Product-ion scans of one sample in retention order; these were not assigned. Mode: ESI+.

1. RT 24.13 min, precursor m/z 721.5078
Peak m/z, int (%)
128.974, 14
144.942, 16
184.074, 100
184.904, 15
185.078, 16
204.778, 15
253.146, 16
253.200, 17
298.747, 16
326.065, 15
417.046, 16
437.208, 25
439.265, 20
443.720, 17
570.777, 17
679.249, 18

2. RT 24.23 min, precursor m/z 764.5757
Peak m/z, int (%)
102.128, 100
126.868, 6
154.002, 6
155.025, 6
162.975, 5
172.154, 8
184.073, 22
185.046, 6
300.801, 6
301.100, 6
324.317, 7
380.308, 6
418.275, 7
475.569, 7
546.040, 7
564.449, 7
587.318, 7
623.588, 6
640.603, 14
746.541, 44

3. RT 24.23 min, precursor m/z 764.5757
Peak m/z, int (%)
183.992, 7
457.406, 6
495.249, 16
496.363, 22
497.366, 10
622.467, 9
623.557, 13
640.685, 39
641.627, 5
643.668, 13
644.683, 20
663.542, 12
665.620, 40
666.616, 46
679.673, 5
704.601, 10
705.728, 7
721.660, 15
745.569, 64
746.620, 100
747.625, 8
748.597, 9

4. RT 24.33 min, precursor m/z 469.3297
Peak m/z, int (%)
327.313, 4
329.178, 100
343.188, 9
387.173, 14
409.274, 10
411.274, 13
451.521, 17

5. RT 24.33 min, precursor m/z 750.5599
Peak m/z, int (%)
184.041, 28
186.083, 13
356.394, 12
361.247, 12
364.362, 12
394.369, 27
493.385, 13
609.626, 22
618.374, 14
626.094, 14
626.713, 39
650.601, 13
652.537, 43
663.521, 37
668.312, 25
682.740, 12
689.625, 15
690.562, 53
692.494, 100
707.615, 22
731.765, 16
732.893, 49

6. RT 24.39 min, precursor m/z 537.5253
Peak m/z, int (%)
99.136, 11
123.098, 8
127.069, 15
137.151, 5
141.101, 19
151.132, 6
155.096, 22
169.184, 18
183.153, 15
225.162, 35
239.228, 17
257.299, 6
263.328, 28
281.200, 100
282.353, 5
297.203, 41
299.229, 8
518.702, 5
519.549, 8

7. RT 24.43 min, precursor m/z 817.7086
Peak m/z, int (%)
184.077, 100
185.073, 18
798.762, 25
799.838, 15

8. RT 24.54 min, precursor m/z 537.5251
Peak m/z, int (%)
113.116, 14
123.075, 7
127.119, 16
137.117, 8
141.091, 26
155.039, 24
169.215, 16
239.226, 20
257.234, 7
263.247, 32
279.788, 6
281.178, 100
282.182, 6
297.248, 41
299.347, 8
309.285, 6
519.495, 14

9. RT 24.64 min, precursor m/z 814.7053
Peak m/z, int (%)
184.074, 100
185.078, 5
264.270, 15
265.272, 12
477.919, 4
796.578, 8
797.584, 6

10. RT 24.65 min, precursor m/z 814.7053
Peak m/z, int (%)
184.063, 5
634.855, 8
754.821, 5
796.734, 100
797.746, 6

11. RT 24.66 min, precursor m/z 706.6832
Peak m/z, int (%)
184.063, 21
356.440, 16
357.393, 5
404.332, 4
450.368, 4
453.403, 11
454.269, 8
474.455, 6
504.862, 4
547.688, 5
579.279, 15
580.326, 100
630.635, 10
646.580, 10
688.631, 36
689.554, 10

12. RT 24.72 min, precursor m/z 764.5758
Peak m/z, int (%)
507.837, 6
640.653, 4
663.460, 13
681.947, 5
704.343, 10
705.395, 10
706.540, 7
745.551, 83
746.523, 100
747.475, 11
748.443, 5

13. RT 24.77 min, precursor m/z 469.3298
Peak m/z, int (%)
230.293, 5
311.324, 5
329.190, 100
387.295, 19
409.409, 8
411.298, 12
451.479, 11
452.400, 11

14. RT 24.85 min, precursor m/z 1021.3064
Peak m/z, int (%)
430.324, 75
709.568, 27
710.469, 34
711.522, 100
712.462, 30
852.136, 26
861.622, 19
888.941, 25
936.607, 23
938.757, 29
939.747, 35
949.635, 24
953.946, 19
960.943, 34
961.788, 93
962.758, 40
963.618, 44
976.625, 24
977.831, 36
1002.971, 25
1003.885, 37
1012.014, 22

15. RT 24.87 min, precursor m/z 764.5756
Peak m/z, int (%)
640.604, 6
674.593, 8
704.603, 10
705.489, 6
732.638, 7
745.718, 67
746.661, 100
748.597, 14

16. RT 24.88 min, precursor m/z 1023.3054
Peak m/z, int (%)
839.791, 21
840.880, 15
963.735, 100
964.752, 58

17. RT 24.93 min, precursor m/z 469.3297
Peak m/z, int (%)
329.160, 100
329.804, 4
387.241, 26
397.423, 5
411.388, 11
450.882, 13
452.526, 7

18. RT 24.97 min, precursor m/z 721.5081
Peak m/z, int (%)
184.071, 99
185.069, 26
372.329, 40
415.253, 26
437.261, 41
465.317, 37
511.091, 39
534.603, 33
581.299, 23
604.687, 19
621.699, 20
639.412, 100
653.218, 69
660.572, 55
661.504, 56
662.579, 36
663.548, 80
679.819, 20
691.192, 31
702.660, 32
703.524, 86
704.682, 37

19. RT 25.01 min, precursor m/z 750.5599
Peak m/z, int (%)
184.033, 10
364.229, 10
413.346, 6
418.318, 6
441.359, 8
465.421, 8
575.142, 6
583.009, 6
600.364, 7
604.462, 6
624.617, 6
626.650, 21
663.677, 20
689.689, 17
690.754, 18
692.559, 60
693.596, 8
707.593, 22
731.703, 11
732.624, 38
733.803, 9
750.554, 100

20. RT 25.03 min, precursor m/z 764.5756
Peak m/z, int (%)
621.606, 7
622.748, 16
623.681, 83
624.529, 5
663.554, 6
704.546, 8
733.746, 4
745.608, 52
746.632, 100
747.386, 7

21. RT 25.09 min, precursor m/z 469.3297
Peak m/z, int (%)
171.049, 7
283.223, 5
287.188, 4
315.335, 4
329.191, 100
343.411, 4
387.141, 15
409.277, 12
411.287, 14
451.536, 10
452.441, 15

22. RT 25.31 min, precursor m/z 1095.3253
Peak m/z, int (%)
741.680, 19
786.801, 26
812.647, 20
835.892, 25
863.028, 22
950.069, 24
956.682, 20
959.630, 20
1007.910, 28
1014.038, 96
1027.243, 31
1028.800, 24
1035.703, 35
1036.813, 60
1037.933, 56
1066.144, 32
1074.895, 22
1077.013, 46
1078.090, 72
1078.881, 100
1079.960, 30
1082.638, 25

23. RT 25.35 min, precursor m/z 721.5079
Peak m/z, int (%)
184.108, 15
338.408, 6
349.400, 11
364.410, 8
412.494, 5
413.459, 5
437.348, 13
580.981, 8
597.780, 8
636.309, 7
639.451, 11
647.355, 5
653.165, 6
661.593, 9
663.597, 8
685.152, 4
702.514, 41
703.736, 100

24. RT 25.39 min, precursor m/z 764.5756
Peak m/z, int (%)
497.583, 8
507.450, 4
623.514, 5
703.974, 5
704.689, 6
706.703, 5
745.644, 40
746.663, 100
747.670, 4
748.694, 6

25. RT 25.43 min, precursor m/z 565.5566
Peak m/z, int (%)
113.153, 13
125.130, 9
127.084, 28
137.120, 7
141.178, 37
155.108, 35
183.223, 21
197.137, 21
239.252, 25
257.210, 15
267.308, 11
281.347, 100
291.331, 71
297.302, 94
299.374, 42
308.348, 25
327.407, 39
439.236, 9
483.390, 11
505.535, 8
547.703, 44
548.638, 9

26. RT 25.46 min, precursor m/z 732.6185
Peak m/z, int (%)
102.985, 18
120.996, 100
184.074, 70
193.017, 17
672.628, 40
674.636, 11

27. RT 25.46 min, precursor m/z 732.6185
Peak m/z, int (%)
463.276, 9
672.741, 18
674.790, 6
714.806, 46
715.673, 100

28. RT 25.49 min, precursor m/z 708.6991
Peak m/z, int (%)
327.223, 14
328.214, 7
358.393, 22
359.443, 17
409.404, 10
465.128, 10
541.417, 8
552.683, 12
573.487, 8
606.368, 13
623.553, 16
632.590, 42
633.950, 12
637.709, 9
648.604, 28
650.216, 35
650.838, 9
666.232, 6
672.757, 15
690.680, 47
691.563, 7
708.700, 100

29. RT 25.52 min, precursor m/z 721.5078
Peak m/z, int (%)
184.074, 12
347.294, 6
397.275, 100

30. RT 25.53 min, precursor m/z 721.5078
Peak m/z, int (%)
397.266, 100
703.592, 4

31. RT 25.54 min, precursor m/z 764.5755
Peak m/z, int (%)
448.427, 4
493.601, 6
497.580, 9
663.675, 6
704.097, 5
704.808, 10
729.747, 5
745.637, 53
746.614, 100
747.783, 7
748.622, 8

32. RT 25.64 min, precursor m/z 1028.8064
Peak m/z, int (%)
476.452, 15
504.484, 28
746.852, 15
764.731, 100
792.833, 17
845.766, 17
887.949, 15
896.368, 12
912.671, 17
946.887, 46
967.688, 13
968.916, 33
969.891, 40
970.766, 29
982.762, 29
987.109, 12
996.983, 22
997.948, 21
999.029, 88
1010.142, 20
1010.982, 26
1011.742, 32

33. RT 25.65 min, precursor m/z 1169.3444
Peak m/z, int (%)
726.608, 15
1024.740, 32
1026.974, 20
1037.981, 26
1050.961, 84
1051.940, 25
1053.099, 19
1084.946, 16
1086.634, 24
1087.705, 28
1108.947, 52
1110.025, 63
1111.052, 21
1111.950, 24
1122.785, 16
1123.747, 21
1147.029, 20
1150.361, 32
1151.181, 24
1151.840, 100
1152.897, 36
1160.362, 18

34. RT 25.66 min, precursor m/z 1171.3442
Peak m/z, int (%)
537.590, 26
809.662, 13
829.559, 13
865.763, 17
889.631, 15
908.758, 13
1028.874, 15
1031.544, 25
1052.843, 25
1053.578, 38
1055.902, 17
1103.583, 16
1110.382, 13
1111.042, 33
1111.954, 17
1112.823, 16
1114.211, 26
1128.995, 16
1135.730, 23
1152.850, 100
1153.798, 67
1154.638, 18

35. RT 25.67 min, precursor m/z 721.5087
Peak m/z, int (%)
347.282, 6
364.412, 8
365.313, 6
366.355, 11
397.261, 100
437.196, 12
464.295, 7
465.324, 9
597.674, 9
636.583, 7
637.580, 7
639.122, 11
639.729, 6
652.969, 7
660.600, 9
661.554, 11
663.315, 10
688.828, 6
699.375, 8
702.743, 30
703.738, 38
704.696, 8

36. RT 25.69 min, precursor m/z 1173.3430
Peak m/z, int (%)
597.778, 27
854.774, 20
881.621, 20
921.972, 36
936.836, 26
1004.942, 21
1030.978, 38
1047.706, 20
1059.725, 29
1078.895, 23
1087.662, 44
1088.609, 36
1090.721, 31
1091.618, 51
1113.033, 37
1114.499, 45
1115.478, 60
1133.950, 19
1136.040, 21
1153.412, 47
1154.699, 100
1156.038, 54

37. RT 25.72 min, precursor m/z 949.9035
Peak m/z, int (%)
268.300, 7
338.306, 16
399.359, 100
605.599, 71

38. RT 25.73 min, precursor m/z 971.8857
Peak m/z, int (%)
841.003, 5
939.976, 100
940.947, 49
953.836, 4
954.983, 4

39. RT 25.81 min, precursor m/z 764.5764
Peak m/z, int (%)
493.520, 7
623.648, 4
663.498, 5
679.386, 4
704.229, 8
706.582, 6
745.707, 58
746.668, 100
747.623, 14
748.706, 13

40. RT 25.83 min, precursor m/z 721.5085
Peak m/z, int (%)
184.113, 19
241.102, 9
364.307, 23
366.341, 14
387.199, 11
397.247, 100
437.108, 61
464.280, 10
580.684, 13
595.403, 17
597.574, 9
623.648, 10
639.800, 11
653.453, 28
659.652, 12
660.865, 11
661.664, 25
662.999, 16
663.672, 31
702.620, 37
703.476, 46
704.271, 19

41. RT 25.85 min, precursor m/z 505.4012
Peak m/z, int (%)
123.094, 8
252.974, 43
283.159, 16
308.264, 8
314.269, 9
329.325, 14
347.145, 11
403.255, 9
417.335, 13
420.407, 12
423.068, 32
437.367, 21
445.171, 45
447.289, 27
459.470, 9
461.310, 8
463.204, 11
469.543, 10
486.593, 31
487.511, 100
488.337, 42
496.843, 11

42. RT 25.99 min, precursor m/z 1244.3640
Peak m/z, int (%)
509.662, 25
567.350, 19
588.094, 19
641.605, 17
696.635, 14
890.549, 13
896.799, 20
923.289, 17
962.006, 17
984.683, 19
1127.133, 16
1159.944, 32
1161.417, 19
1162.818, 52
1175.771, 13
1184.966, 47
1185.940, 28
1186.770, 17
1210.486, 40
1214.000, 20
1227.039, 100
1227.865, 66

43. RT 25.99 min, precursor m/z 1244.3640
Peak m/z, int (%)
621.375, 8
858.535, 9
896.758, 8
904.601, 6
905.535, 9
922.782, 16
924.043, 13
924.762, 9
927.716, 6
962.708, 5
966.202, 8
1052.274, 5
1057.626, 6
1074.092, 6
1126.131, 8
1153.986, 7
1158.957, 6
1186.777, 6
1207.032, 9
1224.980, 36
1226.175, 100
1227.204, 45

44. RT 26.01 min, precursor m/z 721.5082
Peak m/z, int (%)
184.096, 25
309.170, 9
363.305, 9
365.436, 18
397.343, 85
437.403, 17
464.518, 11
539.542, 9
557.258, 12
581.617, 12
595.090, 20
623.586, 8
639.372, 10
653.159, 17
660.917, 14
661.667, 20
663.626, 31
675.477, 10
677.296, 8
702.857, 52
703.785, 100
704.581, 14

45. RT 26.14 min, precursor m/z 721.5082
Peak m/z, int (%)
184.084, 61
185.147, 15
364.404, 48
365.271, 29
366.407, 44
397.363, 97
437.296, 26
464.468, 19
465.383, 15
489.379, 15
581.709, 21
588.828, 21
595.408, 74
636.585, 16
639.358, 32
645.683, 15
653.584, 22
661.584, 79
663.519, 30
673.614, 16
702.720, 93
703.787, 100

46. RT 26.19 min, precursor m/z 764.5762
Peak m/z, int (%)
90.084, 9
101.853, 9
102.128, 63
127.842, 8
149.085, 9
151.093, 8
163.057, 8
210.935, 9
237.223, 9
323.995, 15
324.225, 8
401.493, 9
419.278, 11
465.398, 19
480.166, 9
493.426, 46
519.444, 15
521.454, 21
547.476, 11
610.287, 9
646.477, 11
746.543, 100

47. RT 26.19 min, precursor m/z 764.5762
Peak m/z, int (%)
465.449, 53
467.422, 10
491.425, 9
493.426, 87
495.598, 6
507.452, 13
519.498, 36
521.460, 65
547.515, 34
549.561, 16
575.516, 18
603.607, 12
682.240, 8
729.625, 4
745.628, 36
746.592, 100
747.686, 30
748.625, 6

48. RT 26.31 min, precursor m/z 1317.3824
Peak m/z, int (%)
661.450, 10
714.601, 15
861.745, 14
1036.962, 20
1053.952, 12
1157.802, 15
1176.203, 8
1184.802, 4
1197.976, 10
1217.436, 7
1225.380, 6
1227.977, 25
1235.267, 6
1236.643, 7
1257.899, 12
1259.698, 49
1275.374, 23
1282.052, 11
1286.309, 5
1299.089, 100
1300.114, 36

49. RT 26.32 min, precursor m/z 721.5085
Peak m/z, int (%)
184.091, 79
185.126, 18
365.354, 24
366.421, 53
397.353, 45
414.792, 19
437.257, 25
455.437, 17
469.207, 28
505.401, 18
540.329, 17
595.490, 98
603.522, 21
636.474, 48
638.909, 46
647.542, 18
653.471, 24
661.355, 49
662.730, 38
663.587, 100
702.694, 96
703.724, 89

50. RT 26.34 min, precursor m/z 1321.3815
Peak m/z, int (%)
1033.923, 100
1041.302, 14
1051.903, 53
1092.153, 28
1178.717, 52
1200.845, 15
1208.547, 32
1219.577, 28
1238.147, 15
1262.166, 41
1263.874, 18
1270.074, 34
1282.084, 33
1285.377, 30
1302.772, 10
1303.704, 54

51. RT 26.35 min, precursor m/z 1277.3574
Peak m/z, int (%)
266.984, 23
268.935, 23
281.017, 79
340.969, 28
355.084, 81
356.152, 42
356.989, 34
430.079, 55
431.145, 25
502.978, 44
1023.252, 27
1120.050, 30
1216.208, 30
1218.168, 67
1220.792, 39
1225.165, 36
1233.737, 23
1237.234, 30
1243.287, 34
1244.238, 30
1260.112, 75
1261.107, 100

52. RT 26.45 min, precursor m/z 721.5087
Peak m/z, int (%)
184.125, 40
365.412, 23
380.408, 18
397.466, 58
437.301, 27
465.268, 19
541.591, 14
571.344, 17
581.575, 15
595.591, 40
597.768, 13
618.388, 17
633.415, 15
636.063, 35
639.297, 35
653.136, 15
661.500, 70
662.280, 30
663.636, 55
702.846, 33
703.758, 100
704.895, 19

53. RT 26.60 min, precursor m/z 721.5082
Peak m/z, int (%)
183.985, 63
342.106, 21
364.426, 53
366.428, 41
397.342, 58
409.458, 31
437.326, 41
579.412, 33
581.719, 24
604.750, 35
635.622, 31
639.253, 44
648.108, 25
653.329, 30
660.932, 49
661.589, 41
663.668, 87
674.558, 33
675.837, 27
686.727, 38
702.719, 100
703.648, 98

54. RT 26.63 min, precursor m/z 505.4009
Peak m/z, int (%)
135.059, 13
253.060, 75
299.093, 11
329.384, 11
330.203, 15
378.058, 11
406.293, 15
417.153, 15
420.143, 11
423.138, 60
437.017, 27
445.459, 57
447.170, 21
452.920, 10
458.962, 10
463.565, 12
469.397, 19
474.515, 10
486.531, 27
487.421, 84
488.243, 100
496.927, 12

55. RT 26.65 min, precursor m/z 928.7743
Peak m/z, int (%)
504.389, 3
594.680, 3
643.636, 9
645.550, 4
646.614, 4
664.611, 5
672.670, 4
674.686, 4
676.502, 4
690.660, 2
745.797, 3
796.577, 8
868.503, 8
869.528, 7
870.497, 3
880.569, 3
893.918, 4
910.692, 59
911.635, 22
928.784, 100

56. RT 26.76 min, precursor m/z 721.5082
Peak m/z, int (%)
184.128, 22
185.129, 10
321.378, 17
356.430, 13
364.337, 21
365.293, 14
366.385, 55
397.458, 10
443.158, 12
465.655, 10
595.332, 15
636.229, 22
638.865, 13
639.547, 14
653.468, 12
659.507, 11
660.671, 12
661.753, 66
663.479, 30
664.709, 16
702.760, 100
703.813, 87

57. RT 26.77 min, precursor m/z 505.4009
Peak m/z, int (%)
253.052, 54
266.964, 8
305.945, 8
319.365, 11
355.245, 16
361.956, 7
377.336, 7
379.317, 7
405.351, 6
417.202, 7
420.151, 7
437.038, 26
444.967, 30
446.165, 10
447.159, 22
459.785, 10
461.334, 13
469.411, 15
487.422, 100
488.269, 34
489.453, 7
497.053, 36

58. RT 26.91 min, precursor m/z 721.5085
Peak m/z, int (%)
184.110, 35
338.385, 19
364.351, 35
365.335, 32
397.388, 32
437.311, 38
465.358, 19
493.566, 21
581.493, 24
595.516, 18
605.889, 21
636.304, 19
638.782, 21
639.502, 22
653.608, 17
660.796, 16
661.703, 19
663.442, 36
675.848, 26
679.304, 27
702.649, 73
703.584, 100

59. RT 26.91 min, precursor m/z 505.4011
Peak m/z, int (%)
183.164, 10
252.944, 67
283.079, 12
317.322, 8
323.166, 8
329.204, 26
361.277, 13
379.316, 9
409.182, 10
420.449, 8
421.286, 13
429.154, 9
437.222, 27
445.197, 55
446.254, 20
447.281, 55
469.523, 27
472.378, 8
486.840, 39
487.560, 100
488.487, 38
496.783, 20

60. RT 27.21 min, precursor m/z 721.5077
Peak m/z, int (%)
184.007, 98
366.444, 68
397.247, 58
443.303, 27
574.693, 27
580.733, 45
581.719, 30
595.586, 37
623.493, 31
634.752, 26
639.531, 58
653.333, 36
658.586, 25
660.755, 32
661.484, 31
663.637, 55
685.424, 43
689.271, 25
691.817, 24
702.658, 79
703.652, 100
704.731, 47

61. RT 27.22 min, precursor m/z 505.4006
Peak m/z, int (%)
207.208, 9
209.184, 8
221.963, 10
253.134, 100
275.296, 9
329.324, 15
341.177, 9
362.302, 19
417.126, 9
420.796, 26
423.329, 15
433.690, 19
437.034, 9
445.386, 34
447.341, 46
448.884, 11
469.460, 13
486.809, 27
487.505, 90
488.413, 84
496.344, 11
497.060, 26

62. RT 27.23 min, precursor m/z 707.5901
Peak m/z, int (%)
454.484, 100

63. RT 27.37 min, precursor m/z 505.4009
Peak m/z, int (%)
218.104, 13
221.242, 12
253.089, 62
277.257, 12
321.164, 12
329.373, 15
370.971, 13
385.286, 14
389.065, 13
419.331, 17
431.262, 17
437.060, 21
445.412, 37
446.505, 24
447.359, 34
455.451, 13
457.904, 13
469.472, 18
486.686, 43
487.468, 100
488.302, 45
497.058, 23

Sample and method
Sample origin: Homo sapiens
MS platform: LTQ Orbitrap Velos
Strain: HEK293T
Treatment: viral protein orf8 plasmid
Time: 48 h
Material: cells
Study: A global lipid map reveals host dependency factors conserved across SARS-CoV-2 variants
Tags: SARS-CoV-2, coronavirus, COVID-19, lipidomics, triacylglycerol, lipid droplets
